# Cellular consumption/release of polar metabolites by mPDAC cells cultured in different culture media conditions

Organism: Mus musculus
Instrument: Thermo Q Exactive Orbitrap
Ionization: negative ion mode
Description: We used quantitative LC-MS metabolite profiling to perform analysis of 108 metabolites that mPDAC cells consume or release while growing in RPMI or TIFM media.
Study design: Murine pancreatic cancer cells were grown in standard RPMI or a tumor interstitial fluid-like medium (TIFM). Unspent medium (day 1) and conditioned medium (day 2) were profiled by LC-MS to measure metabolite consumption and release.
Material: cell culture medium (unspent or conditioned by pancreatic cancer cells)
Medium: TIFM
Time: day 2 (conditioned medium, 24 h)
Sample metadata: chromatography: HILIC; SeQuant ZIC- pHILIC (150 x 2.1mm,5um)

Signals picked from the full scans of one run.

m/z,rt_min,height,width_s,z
121.034,11.44,2.6e4,12,-
89.206,11.44,2.6e4,16,-
638.238,11.44,2.5e4,18,-
111.491,11.44,2.5e4,12,-
73.602,11.44,2.5e4,11,-
75.477,11.44,2.5e4,13,-
75.000,11.44,2.2e4,10,-
85.199,11.44,2.0e4,14,-
267.038,11.46,1.4e5,12,-
159.482,11.46,1.1e5,11,-
308.994,11.46,8.9e4,7,-
458.856,11.46,5.4e4,16,-
271.051,11.46,5.4e4,8,-
250.851,11.46,5.0e4,14,-
159.542,11.46,4.8e4,18,-
393.047,11.46,4.3e4,11,-
149.317,11.46,4.3e4,16,-
384.522,11.46,4.0e4,14,-
232.613,11.46,4.0e4,14,-
198.919,11.46,3.9e4,24,-
119.313,11.46,3.7e4,14,-
237.873,11.46,3.6e4,16,-
94.773,11.46,3.6e4,17,-
125.903,11.46,3.5e4,13,-
312.354,11.46,3.3e4,10,-
211.733,11.46,3.3e4,17,-
168.752,11.46,3.3e4,22,-
221.007,11.46,3.2e4,22,-
165.602,11.46,3.2e4,12,-
74.531,11.46,3.1e4,11,-
98.820,11.46,2.8e4,11,-
113.226,11.46,2.7e4,11,-
86.409,11.46,2.7e4,14,-
85.189,11.46,2.6e4,10,-
256.740,11.46,2.6e4,6,-
90.446,11.46,2.5e4,11,-
115.603,11.46,2.5e4,22,-
88.799,11.46,2.4e4,17,-
132.992,11.48,1.6e5,11,-
231.996,11.48,9.9e4,16,-
